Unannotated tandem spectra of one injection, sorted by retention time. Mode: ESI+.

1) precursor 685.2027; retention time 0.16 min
73.047 | 182; 91.058 | 708; 149.045 | 98; 167.056 | 375; 221.084 | 83; 225.043 | 281; 226.044 | 72; 239.094 | 402; 240.096 | 116; 285.010 | 200; 299.062 | 209; 341.016 | 78; 355.069 | 181; 359.028 | 1000; 360.028 | 477; 361.026 | 143; 418.996 | 67; 670.309 | 65

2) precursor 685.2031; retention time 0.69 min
73.047 | 312; 91.058 | 863; 149.045 | 87; 167.055 | 283; 221.085 | 107; 223.064 | 101; 225.042 | 337; 239.095 | 422; 240.096 | 115; 285.009 | 243; 286.010 | 107; 299.062 | 242; 300.061 | 111; 355.069 | 224; 356.072 | 114; 359.028 | 1000; 360.028 | 514; 361.027 | 197

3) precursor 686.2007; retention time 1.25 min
73.048 | 325; 91.058 | 1000; 149.044 | 135; 167.055 | 392; 225.043 | 403; 226.043 | 144; 239.095 | 409; 240.095 | 212; 241.092 | 147; 285.010 | 219; 286.010 | 154; 299.062 | 245; 300.061 | 138; 355.070 | 221; 356.070 | 154; 359.028 | 854; 360.028 | 761; 361.025 | 578

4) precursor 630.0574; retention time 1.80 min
97.029 | 85; 200.932 | 324; 236.941 | 47; 249.048 | 216; 296.952 | 75; 312.947 | 175; 314.951 | 433; 329.016 | 182; 330.957 | 1000; 330.994 | 75; 331.960 | 106; 332.962 | 260; 347.023 | 204; 403.999 | 109; 422.006 | 56; 426.987 | 221; 444.988 | 951; 445.989 | 151

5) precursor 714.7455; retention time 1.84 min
112.896 | 164; 114.893 | 149; 116.891 | 25; 122.925 | 1000; 190.912 | 314; 206.886 | 240; 245.953 | 34; 258.899 | 219; 261.929 | 33; 266.841 | 46; 274.873 | 190; 319.887 | 39; 321.881 | 28; 380.803 | 28; 394.980 | 22; 673.941 | 29

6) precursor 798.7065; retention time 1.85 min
112.896 | 435; 114.893 | 171; 122.925 | 1000; 124.923 | 79; 190.912 | 255; 206.886 | 247; 232.897 | 46; 245.954 | 60; 258.899 | 232; 261.928 | 46; 264.844 | 105; 266.842 | 120; 274.873 | 421; 303.912 | 41; 319.887 | 77; 349.053 | 41; 624.542 | 41; 746.047 | 85

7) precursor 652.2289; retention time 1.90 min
84.045 | 144; 102.055 | 158; 120.065 | 28; 130.050 | 304; 131.053 | 21; 145.049 | 22; 148.060 | 1000

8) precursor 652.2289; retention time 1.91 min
84.045 | 129; 100.973 | 52; 102.055 | 154; 112.051 | 80; 120.066 | 106; 130.050 | 387; 148.060 | 1000; 388.855 | 58; 445.236 | 69; 529.825 | 63

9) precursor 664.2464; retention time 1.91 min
75.045 | 22; 84.045 | 156; 85.029 | 41; 101.041 | 22; 102.055 | 140; 127.039 | 52; 130.050 | 357; 145.049 | 47; 148.060 | 1000; 149.064 | 40; 157.066 | 21; 175.077 | 24; 185.061 | 43; 193.087 | 114; 245.082 | 64; 263.093 | 24

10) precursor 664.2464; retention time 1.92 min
84.045 | 173; 85.029 | 25; 102.055 | 163; 127.039 | 42; 130.050 | 373; 136.061 | 26; 145.049 | 42; 148.060 | 1000; 149.064 | 26; 157.067 | 25; 185.062 | 22; 193.087 | 108; 245.083 | 63

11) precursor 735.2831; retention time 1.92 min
90.055 | 29; 102.055 | 26; 126.055 | 41; 130.050 | 51; 136.062 | 23; 148.060 | 775; 149.064 | 25; 173.092 | 47; 184.062 | 38; 193.088 | 40; 201.087 | 151; 204.086 | 35; 219.097 | 1000; 220.101 | 72; 321.751 | 21; 625.513 | 21

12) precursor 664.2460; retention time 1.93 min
84.045 | 155; 85.029 | 81; 102.055 | 134; 127.038 | 72; 130.050 | 283; 136.062 | 84; 148.060 | 1000; 193.088 | 95; 330.073 | 76; 349.014 | 54; 380.954 | 53; 387.209 | 55; 401.919 | 56; 518.985 | 55

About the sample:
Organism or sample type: Spirulina
Acquired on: Orbitrap Fusion
Material: cyanobacterial culture
Data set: Microcystis cobalamin chemotyping
